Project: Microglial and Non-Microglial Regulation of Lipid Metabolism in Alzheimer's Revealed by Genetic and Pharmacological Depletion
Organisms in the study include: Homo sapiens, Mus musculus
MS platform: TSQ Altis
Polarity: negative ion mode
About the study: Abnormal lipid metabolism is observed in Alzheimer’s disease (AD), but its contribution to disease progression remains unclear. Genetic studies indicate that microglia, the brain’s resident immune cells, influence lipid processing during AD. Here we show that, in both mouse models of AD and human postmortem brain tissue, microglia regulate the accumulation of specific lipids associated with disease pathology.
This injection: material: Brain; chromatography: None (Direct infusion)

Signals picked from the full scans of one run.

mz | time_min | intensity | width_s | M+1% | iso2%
819.4 | 0.36 | 9.5e4 | 18 | - | -
893.7 | 0.36 | 8.5e4 | 37 | - | -
736.1 | 0.36 | 7.1e4 | 9 | - | -
930.7 | 0.36 | 6.8e4 | 6 | - | -
929.8 | 0.36 | 6.0e4 | 10 | - | -
722.4 | 0.37 | 1.2e5 | 18 | - | -
695.1 | 0.37 | 1.1e5 | 11 | - | -
675.4 | 0.37 | 1.1e5 | 19 | - | -
776.3 | 0.37 | 1.0e5 | 9 | - | -
700.9 | 0.37 | 1.0e5 | 6 | - | -
736.8 | 0.37 | 9.8e4 | 5 | - | -
671.9 | 0.37 | 9.3e4 | 6 | - | -
666.3 | 0.37 | 8.9e4 | 6 | - | -
904.3 | 0.37 | 8.2e4 | 7 | - | -
660.0 | 0.37 | 7.9e4 | 16 | - | -
978.2 | 0.37 | 7.7e4 | 10 | 85 | -
907.2 | 0.37 | 7.6e4 | 14 | - | -
607.2 | 0.37 | 7.5e4 | 11 | - | -
962.4 | 0.37 | 7.0e4 | 29 | - | -
612.4 | 0.37 | 6.6e4 | 10 | - | -
724.7 | 0.39 | 1.3e5 | 25 | - | -
788.1 | 0.39 | 1.3e5 | 4 | - | -
865.5 | 0.39 | 1.3e5 | 20 | - | -
763.9 | 0.39 | 1.2e5 | 10 | - | -
803.0 | 0.39 | 1.0e5 | 23 | - | -
685.7 | 0.39 | 1.0e5 | 6 | - | -
839.8 | 0.39 | 9.3e4 | 4 | - | -
763.1 | 0.39 | 9.3e4 | 7 | - | -
748.9 | 0.39 | 9.0e4 | 14 | - | -
815.4 | 0.39 | 8.8e4 | 27 | - | -
916.5 | 0.39 | 8.3e4 | 13 | - | -
918.2 | 0.39 | 8.2e4 | 3 | - | -
717.7 | 0.39 | 7.9e4 | 6 | - | -
903.9 | 0.39 | 7.1e4 | 23 | - | -
963.3 | 0.39 | 7.1e4 | 16 | 84 | -
869.3 | 0.40 | 1.1e5 | 6 | - | -
863.1 | 0.40 | 1.0e5 | 3 | - | -
676.3 | 0.40 | 9.3e4 | 5 | - | -
975.9 | 0.40 | 9.0e4 | 22 | - | -
607.7 | 0.40 | 8.8e4 | 14 | - | -
731.7 | 0.40 | 8.8e4 | 22 | - | -
613.1 | 0.40 | 8.4e4 | 14 | - | -
814.7 | 0.40 | 8.3e4 | 21 | - | -
643.5 | 0.40 | 7.3e4 | 6 | - | -
619.5 | 0.40 | 5.6e4 | 3 | - | -
657.6 | 0.41 | 1.3e5 | 15 | - | -
714.6 | 0.41 | 1.3e5 | 26 | - | -
724.2 | 0.41 | 1.1e5 | 7 | - | -
810.2 | 0.41 | 1.1e5 | 8 | - | -
929.0 | 0.41 | 8.6e4 | 11 | - | -
925.6 | 0.41 | 8.5e4 | 27 | - | -
939.0 | 0.41 | 7.5e4 | 14 | - | -
899.6 | 0.41 | 7.2e4 | 5 | - | -
646.1 | 0.41 | 6.7e4 | 6 | - | -
965.0 | 0.41 | 6.0e4 | 3 | - | -
971.2 | 0.41 | 5.6e4 | 5 | - | -
754.6 | 0.43 | 1.2e5 | 18 | - | -
745.5 | 0.43 | 1.1e5 | 24 | - | -
696.3 | 0.43 | 9.0e4 | 18 | - | -
923.6 | 0.43 | 8.9e4 | 15 | - | -
971.0 | 0.43 | 8.7e4 | 26 | - | -
669.3 | 0.43 | 8.4e4 | 29 | - | -
680.1 | 0.43 | 6.9e4 | 6 | - | -
901.2 | 0.43 | 6.8e4 | 6 | - | -
742.1 | 0.43 | 6.7e4 | 6 | - | -
611.0 | 0.44 | 1.2e5 | 8 | - | -
812.3 | 0.44 | 1.2e5 | 21 | - | -
655.6 | 0.44 | 1.1e5 | 19 | - | -
843.1 | 0.44 | 1.0e5 | 22 | - | -
734.3 | 0.44 | 1.0e5 | 21 | - | -
619.0 | 0.44 | 9.2e4 | 21 | - | -
628.6 | 0.44 | 8.7e4 | 15 | - | -
960.7 | 0.44 | 8.0e4 | 12 | - | -
939.8 | 0.44 | 7.8e4 | 26 | - | -
934.6 | 0.44 | 7.6e4 | 22 | - | -
911.6 | 0.44 | 7.4e4 | 22 | - | -
604.6 | 0.44 | 7.3e4 | 9 | - | -
637.7 | 0.44 | 7.1e4 | 6 | - | -
933.4 | 0.44 | 6.1e4 | 6 | - | -
869.0 | 0.45 | 1.1e5 | 5 | - | -
862.2 | 0.45 | 1.0e5 | 5 | - | -
609.5 | 0.45 | 9.6e4 | 13 | - | -
838.1 | 0.45 | 9.4e4 | 5 | - | -
817.8 | 0.45 | 9.0e4 | 18 | - | -
665.0 | 0.45 | 8.9e4 | 11 | - | -
805.2 | 0.45 | 8.8e4 | 13 | - | -
855.5 | 0.45 | 8.3e4 | 16 | - | -
943.1 | 0.45 | 7.6e4 | 14 | - | -
938.1 | 0.45 | 7.5e4 | 18 | - | -
641.6 | 0.45 | 7.4e4 | 24 | - | -
967.6 | 0.45 | 6.3e4 | 9 | - | -
980.7 | 0.45 | 6.0e4 | 6 | - | -
946.0 | 0.45 | 5.9e4 | 6 | - | -
726.5 | 0.47 | 1.6e5 | 6 | - | -
920.4 | 0.47 | 1.3e5 | 5 | - | -
680.9 | 0.47 | 1.2e5 | 12 | - | -
770.1 | 0.47 | 1.1e5 | 7 | - | -
707.7 | 0.47 | 1.1e5 | 6 | - | -
630.7 | 0.47 | 1.0e5 | 4 | - | -
803.8 | 0.47 | 1.0e5 | 22 | - | -
705.3 | 0.47 | 9.6e4 | 30 | - | -
872.9 | 0.47 | 9.5e4 | 8 | - | -
756.2 | 0.47 | 9.5e4 | 20 | - | -
783.4 | 0.47 | 9.2e4 | 18 | - | -
689.3 | 0.47 | 9.1e4 | 30 | - | -
819.9 | 0.47 | 9.0e4 | 6 | - | -
827.5 | 0.47 | 8.8e4 | 12 | - | -
913.4 | 0.47 | 8.8e4 | 10 | - | -
924.8 | 0.47 | 8.8e4 | 11 | - | -
623.8 | 0.47 | 8.4e4 | 18 | - | -
653.6 | 0.47 | 8.3e4 | 16 | - | -
978.6 | 0.47 | 6.7e4 | 6 | - | -
997.8 | 0.47 | 6.3e4 | 7 | - | -
750.8 | 0.48 | 1.5e5 | 2 | - | -
706.9 | 0.48 | 1.1e5 | 30 | - | -
704.9 | 0.48 | 1.1e5 | 22 | - | -
832.4 | 0.48 | 1.0e5 | 26 | - | -
940.7 | 0.48 | 9.0e4 | 34 | - | -
695.9 | 0.48 | 8.4e4 | 14 | - | -
683.6 | 0.48 | 8.4e4 | 35 | - | -
860.0 | 0.48 | 8.1e4 | 14 | - | -
961.2 | 0.48 | 7.9e4 | 14 | - | -
712.5 | 0.48 | 7.8e4 | 10 | - | -
718.1 | 0.48 | 7.6e4 | 5 | - | -
758.0 | 0.48 | 7.3e4 | 4 | - | -
785.2 | 0.49 | 1.1e5 | 16 | - | -
723.6 | 0.49 | 1.1e5 | 38 | - | -
624.5 | 0.49 | 9.9e4 | 23 | - | -
854.3 | 0.49 | 9.5e4 | 8 | - | -
896.6 | 0.49 | 9.2e4 | 14 | - | -
868.2 | 0.49 | 8.7e4 | 8 | - | -
711.7 | 0.49 | 8.6e4 | 5 | - | -
988.5 | 0.49 | 8.5e4 | 6 | - | -
813.5 | 0.49 | 7.7e4 | 10 | - | -
628.3 | 0.49 | 6.7e4 | 9 | - | -
977.8 | 0.49 | 6.1e4 | 13 | - | -
684.7 | 0.51 | 1.2e5 | 23 | - | -
830.4 | 0.51 | 1.1e5 | 30 | - | -
804.7 | 0.51 | 1.1e5 | 16 | - | -
672.4 | 0.51 | 1.0e5 | 19 | - | -
638.9 | 0.51 | 1.0e5 | 14 | - | -
825.5 | 0.51 | 9.3e4 | 11 | - | -
847.9 | 0.51 | 9.1e4 | 11 | - | -
875.1 | 0.51 | 8.4e4 | 15 | - | -
902.7 | 0.51 | 8.3e4 | 29 | - | -
740.1 | 0.51 | 8.0e4 | 23 | - | -
705.8 | 0.51 | 7.7e4 | 7 | - | -
859.5 | 0.51 | 7.7e4 | 18 | - | -
914.5 | 0.51 | 7.7e4 | 11 | - | -
873.8 | 0.51 | 7.1e4 | 29 | - | -
906.2 | 0.51 | 6.9e4 | 11 | - | -
803.3 | 0.51 | 6.3e4 | 8 | - | -
993.4 | 0.51 | 5.6e4 | 11 | - | -
660.9 | 0.52 | 1.3e5 | 22 | - | -
747.8 | 0.52 | 1.2e5 | 7 | - | -
855.0 | 0.52 | 1.0e5 | 9 | - | -
824.2 | 0.52 | 8.4e4 | 3 | - | -
621.6 | 0.52 | 8.2e4 | 10 | - | -
607.9 | 0.52 | 7.6e4 | 7 | - | -
616.5 | 0.52 | 7.3e4 | 9 | - | -
956.8 | 0.52 | 6.9e4 | 11 | - | -
979.8 | 0.52 | 5.8e4 | 14 | - | -
900.3 | 0.52 | 5.7e4 | 11 | - | -
789.9 | 0.53 | 1.7e5 | 10 | - | -
659.4 | 0.53 | 1.5e5 | 30 | - | -
853.3 | 0.53 | 1.3e5 | 7 | - | -
743.2 | 0.53 | 1.2e5 | 10 | - | -
727.3 | 0.53 | 1.1e5 | 10 | - | -
651.2 | 0.53 | 1.0e5 | 10 | - | -
733.5 | 0.53 | 9.2e4 | 16 | - | -
908.0 | 0.53 | 9.0e4 | 9 | - | -
777.2 | 0.53 | 8.3e4 | 6 | - | -
653.2 | 0.53 | 8.1e4 | 8 | - | -
694.0 | 0.53 | 8.0e4 | 4 | - | -
912.9 | 0.53 | 7.7e4 | 6 | 83 | -
605.8 | 0.53 | 7.6e4 | 10 | - | -
912.1 | 0.53 | 7.6e4 | 14 | - | -
663.3 | 0.53 | 7.6e4 | 18 | - | -
738.5 | 0.55 | 1.4e5 | 32 | - | -
778.2 | 0.55 | 1.3e5 | 11 | - | -
900.8 | 0.55 | 1.3e5 | 24 | - | -
606.8 | 0.55 | 9.7e4 | 35 | - | -
981.5 | 0.55 | 8.2e4 | 10 | - | -
737.3 | 0.55 | 7.9e4 | 9 | - | -
697.7 | 0.55 | 7.5e4 | 32 | - | -
999.4 | 0.55 | 5.2e4 | 7 | - | -
750.5 | 0.56 | 1.9e5 | 41 | - | -
641.0 | 0.56 | 1.0e5 | 39 | - | -
941.4 | 0.56 | 8.9e4 | 10 | 69 | -
642.0 | 0.56 | 8.9e4 | 3 | - | -
946.5 | 0.56 | 8.7e4 | 25 | - | -
904.3 | 0.56 | 8.4e4 | 10 | - | -
850.0 | 0.56 | 8.3e4 | 20 | - | -
612.6 | 0.56 | 8.2e4 | 10 | - | -
812.1 | 0.56 | 7.7e4 | 10 | - | -
704.0 | 0.56 | 6.7e4 | 22 | - | -
965.9 | 0.56 | 5.8e4 | 22 | - | -
978.9 | 0.56 | 5.7e4 | 8 | - | -
608.7 | 0.57 | 1.1e5 | 25 | - | -
908.7 | 0.57 | 1.0e5 | 11 | - | -
619.7 | 0.57 | 9.6e4 | 14 | - | -
617.4 | 0.57 | 8.9e4 | 35 | - | -
633.8 | 0.57 | 8.9e4 | 18 | - | -
976.9 | 0.57 | 8.5e4 | 14 | - | -
782.0 | 0.57 | 8.4e4 | 23 | - | -
955.4 | 0.57 | 7.8e4 | 13 | - | -
698.8 | 0.57 | 7.8e4 | 17 | - | -
787.7 | 0.59 | 1.6e5 | 34 | - | -
749.4 | 0.59 | 1.4e5 | 4 | - | -
752.8 | 0.59 | 1.3e5 | 10 | - | -
931.1 | 0.59 | 9.2e4 | 9 | - | -
706.0 | 0.59 | 8.9e4 | 6 | - | -
673.6 | 0.59 | 8.4e4 | 6 | - | -
977.4 | 0.59 | 8.2e4 | 11 | - | -
664.7 | 0.59 | 7.3e4 | 11 | - | -
860.6 | 0.60 | 1.4e5 | 17 | - | -
758.5 | 0.60 | 1.1e5 | 22 | - | -
828.4 | 0.60 | 1.1e5 | 19 | 64 | -
926.8 | 0.60 | 1.1e5 | 35 | - | -
670.9 | 0.60 | 1.0e5 | 10 | - | -
865.6 | 0.60 | 1.0e5 | 13 | - | -
810.0 | 0.60 | 8.9e4 | 5 | - | -
892.2 | 0.60 | 8.8e4 | 19 | - | -
814.0 | 0.60 | 8.0e4 | 4 | - | -
618.4 | 0.60 | 7.7e4 | 11 | - | -
881.9 | 0.60 | 7.3e4 | 10 | - | -
650.1 | 0.60 | 6.7e4 | 6 | - | -
989.8 | 0.60 | 6.5e4 | 15 | - | -
646.7 | 0.60 | 6.4e4 | 16 | - | -
997.4 | 0.60 | 6.0e4 | 10 | - | -
720.5 | 0.61 | 1.7e5 | 10 | 70 | -
797.5 | 0.61 | 1.3e5 | 5 | - | -
884.8 | 0.61 | 1.2e5 | 22 | - | -
695.5 | 0.61 | 1.1e5 | 10 | - | -
732.9 | 0.61 | 1.1e5 | 15 | - | -
822.1 | 0.61 | 1.1e5 | 16 | - | -
609.0 | 0.61 | 1.1e5 | 18 | - | -
849.0 | 0.61 | 9.6e4 | 25 | - | -
960.2 | 0.61 | 9.3e4 | 7 | - | -
863.9 | 0.61 | 9.2e4 | 9 | - | -
779.9 | 0.61 | 9.1e4 | 9 | - | -
689.0 | 0.61 | 8.5e4 | 10 | - | -
880.6 | 0.61 | 8.1e4 | 29 | - | -
626.0 | 0.61 | 7.7e4 | 12 | - | -
962.7 | 0.61 | 7.6e4 | 3 | - | -
894.4 | 0.61 | 7.2e4 | 19 | - | -
940.0 | 0.61 | 6.3e4 | 7 | - | -
708.9 | 0.63 | 1.7e5 | 20 | - | -
702.4 | 0.63 | 1.2e5 | 18 | - | -
654.5 | 0.63 | 1.1e5 | 4 | - | -
799.9 | 0.63 | 1.1e5 | 18 | - | -
896.9 | 0.63 | 1.0e5 | 13 | - | -
674.7 | 0.63 | 9.0e4 | 7 | - | -
814.9 | 0.63 | 8.9e4 | 10 | - | -
959.0 | 0.63 | 8.9e4 | 7 | - | -
857.8 | 0.63 | 8.8e4 | 16 | - | -
833.8 | 0.63 | 8.5e4 | 18 | - | -
613.4 | 0.63 | 8.0e4 | 22 | - | -
947.9 | 0.63 | 7.7e4 | 14 | - | -
981.1 | 0.63 | 7.5e4 | 12 | - | -
938.6 | 0.63 | 6.9e4 | 11 | - | -
969.5 | 0.63 | 5.4e4 | 7 | - | -
656.6 | 0.64 | 1.0e5 | 14 | - | -
992.7 | 0.64 | 9.0e4 | 14 | - | -
851.5 | 0.64 | 8.4e4 | 18 | - | -
613.0 | 0.64 | 7.6e4 | 20 | - | -
915.8 | 0.64 | 7.1e4 | 18 | - | -
933.1 | 0.64 | 7.0e4 | 38 | 92 | -
945.6 | 0.64 | 6.9e4 | 8 | - | -
704.4 | 0.64 | 6.8e4 | 6 | - | -
810.6 | 0.65 | 1.6e5 | 36 | - | -
641.2 | 0.65 | 9.5e4 | 6 | - | -
907.6 | 0.65 | 9.3e4 | 37 | - | -
637.9 | 0.65 | 7.5e4 | 10 | - | -
954.5 | 0.65 | 7.2e4 | 10 | - | -
975.5 | 0.65 | 7.1e4 | 7 | - | -
670.1 | 0.65 | 6.8e4 | 25 | - | -
652.5 | 0.65 | 6.7e4 | 18 | - | -
970.4 | 0.65 | 5.7e4 | 10 | - | -
777.0 | 0.67 | 1.7e5 | 9 | - | -
716.5 | 0.67 | 1.2e5 | 32 | 72 | -
751.3 | 0.67 | 1.1e5 | 11 | - | -
878.6 | 0.67 | 1.1e5 | 14 | - | -
604.4 | 0.67 | 1.0e5 | 24 | - | -
870.9 | 0.67 | 1.0e5 | 29 | - | -
825.2 | 0.67 | 9.9e4 | 14 | - | -
674.0 | 0.67 | 9.8e4 | 10 | - | -
801.4 | 0.67 | 9.7e4 | 10 | - | -
982.0 | 0.67 | 8.0e4 | 34 | - | -
967.4 | 0.67 | 6.6e4 | 14 | - | -
782.7 | 0.68 | 1.0e5 | 47 | - | -
637.5 | 0.68 | 1.0e5 | 10 | - | -
921.4 | 0.68 | 9.6e4 | 10 | - | -
874.7 | 0.68 | 9.5e4 | 9 | - | -
877.7 | 0.68 | 9.1e4 | 14 | - | -
634.6 | 0.68 | 8.5e4 | 32 | - | -
927.3 | 0.68 | 8.4e4 | 8 | - | -
731.0 | 0.68 | 7.9e4 | 10 | - | -
710.8 | 0.69 | 1.3e5 | 5 | - | -
611.1 | 0.69 | 1.2e5 | 7 | - | -
633.0 | 0.69 | 8.7e4 | 5 | - | -
993.0 | 0.69 | 8.3e4 | 7 | - | -
905.0 | 0.69 | 8.0e4 | 9 | - | -
707.2 | 0.69 | 7.8e4 | 9 | - | -
996.6 | 0.69 | 7.5e4 | 9 | - | -
916.8 | 0.69 | 7.5e4 | 20 | - | -
649.6 | 0.69 | 6.9e4 | 21 | - | -
637.1 | 0.69 | 6.8e4 | 7 | - | -
950.8 | 0.69 | 5.2e4 | 16 | - | -
748.3 | 0.71 | 1.5e5 | 4 | - | -
852.3 | 0.71 | 1.5e5 | 6 | - | -
603.2 | 0.71 | 1.1e5 | 9 | - | -
661.3 | 0.71 | 1.0e5 | 6 | 62 | -
826.4 | 0.71 | 8.7e4 | 10 | - | -
998.9 | 0.71 | 8.3e4 | 13 | - | -
936.9 | 0.71 | 8.1e4 | 5 | - | -
995.1 | 0.71 | 7.8e4 | 22 | - | -
965.4 | 0.71 | 6.8e4 | 17 | - | -
926.8 | 0.72 | 1.3e5 | 13 | - | -
785.8 | 0.72 | 9.6e4 | 42 | - | -
875.9 | 0.72 | 9.4e4 | 19 | - | -
935.9 | 0.72 | 5.6e4 | 9 | - | -
957.1 | 0.73 | 1.1e5 | 18 | - | -
954.8 | 0.73 | 9.8e4 | 26 | - | -
680.9 | 0.73 | 9.2e4 | 7 | - | -
807.3 | 0.73 | 9.1e4 | 13 | 62 | -
713.6 | 0.73 | 8.9e4 | 13 | - | -
692.7 | 0.73 | 8.2e4 | 4 | - | -
643.8 | 0.73 | 7.7e4 | 34 | - | -
628.0 | 0.73 | 7.2e4 | 10 | - | -
956.5 | 0.73 | 6.6e4 | 14 | - | -
804.5 | 0.75 | 1.1e5 | 18 | - | -
931.6 | 0.75 | 1.0e5 | 9 | - | -
877.3 | 0.75 | 8.0e4 | 6 | - | -
698.0 | 0.75 | 7.9e4 | 15 | - | -
895.4 | 0.75 | 7.6e4 | 10 | - | -
882.9 | 0.75 | 7.5e4 | 8 | - | -
969.2 | 0.75 | 7.1e4 | 33 | - | -
851.0 | 0.75 | 6.3e4 | 6 | - | -
643.9 | 0.75 | 5.5e4 | 6 | - | -
741.6 | 0.76 | 1.3e5 | 4 | - | -
657.2 | 0.76 | 1.2e5 | 15 | - | -
799.2 | 0.76 | 9.0e4 | 3 | - | -
961.6 | 0.76 | 8.9e4 | 18 | - | -
607.5 | 0.76 | 8.5e4 | 18 | - | -
995.8 | 0.76 | 6.7e4 | 5 | 90 | -
709.8 | 0.76 | 6.5e4 | 5 | - | -
710.4 | 0.78 | 1.5e5 | 29 | - | -
727.7 | 0.78 | 1.1e5 | 18 | - | -
841.9 | 0.78 | 1.1e5 | 6 | - | -
854.7 | 0.78 | 1.0e5 | 26 | 65 | -
964.9 | 0.78 | 6.4e4 | 9 | - | -
999.3 | 0.78 | 5.3e4 | 5 | - | -
820.4 | 0.79 | 1.8e5 | 5 | - | -
741.1 | 0.79 | 1.2e5 | 14 | - | -
759.6 | 0.79 | 1.0e5 | 20 | - | -
631.4 | 0.79 | 9.6e4 | 26 | - | -
813.7 | 0.79 | 9.6e4 | 13 | - | -
801.8 | 0.79 | 9.3e4 | 5 | - | -
781.8 | 0.79 | 8.9e4 | 15 | - | -
991.5 | 0.79 | 7.5e4 | 7 | - | -
932.6 | 0.79 | 7.4e4 | 19 | 69 | -
652.0 | 0.79 | 7.4e4 | 9 | - | -
642.1 | 0.79 | 6.5e4 | 15 | - | -
897.9 | 0.79 | 6.5e4 | 19 | - | -
644.7 | 0.80 | 1.2e5 | 18 | - | -
741.9 | 0.80 | 1.1e5 | 18 | - | -
812.4 | 0.80 | 9.6e4 | 14 | - | -
842.2 | 0.80 | 9.3e4 | 8 | - | -
894.9 | 0.80 | 9.1e4 | 17 | - | -
867.9 | 0.80 | 8.4e4 | 17 | - | -
959.9 | 0.80 | 8.0e4 | 10 | - | -
855.5 | 0.80 | 8.0e4 | 8 | - | -
917.8 | 0.80 | 6.9e4 | 10 | - | -
807.7 | 0.82 | 1.1e5 | 18 | - | -
739.4 | 0.82 | 1.0e5 | 26 | - | -
809.3 | 0.82 | 8.5e4 | 7 | - | -
937.0 | 0.82 | 7.9e4 | 7 | - | -
881.3 | 0.82 | 7.7e4 | 33 | - | -
606.3 | 0.82 | 6.2e4 | 6 | - | -
914.1 | 0.82 | 5.4e4 | 8 | - | -
967.8 | 0.82 | 5.1e4 | 12 | - | -
608.2 | 0.82 | 4.8e4 | 6 | - | -
788.8 | 0.83 | 1.9e5 | 10 | - | -
951.4 | 0.83 | 9.6e4 | 5 | - | -
875.5 | 0.83 | 9.4e4 | 5 | - | -
961.1 | 0.83 | 7.9e4 | 18 | - | -
899.5 | 0.83 | 7.8e4 | 18 | - | -
998.4 | 0.83 | 7.0e4 | 14 | - | -
825.0 | 0.84 | 8.9e4 | 6 | - | -
736.6 | 0.84 | 8.9e4 | 16 | - | -
613.9 | 0.84 | 8.3e4 | 20 | - | -
979.3 | 0.84 | 8.1e4 | 18 | - | -
779.0 | 0.84 | 8.1e4 | 4 | - | -
801.4 | 0.84 | 7.9e4 | 13 | - | -
707.4 | 0.84 | 7.7e4 | 7 | - | -
674.3 | 0.84 | 7.6e4 | 6 | - | -
994.0 | 0.84 | 6.8e4 | 10 | 86 | -
635.6 | 0.84 | 6.1e4 | 17 | - | -
852.4 | 0.86 | 1.4e5 | 4 | - | -
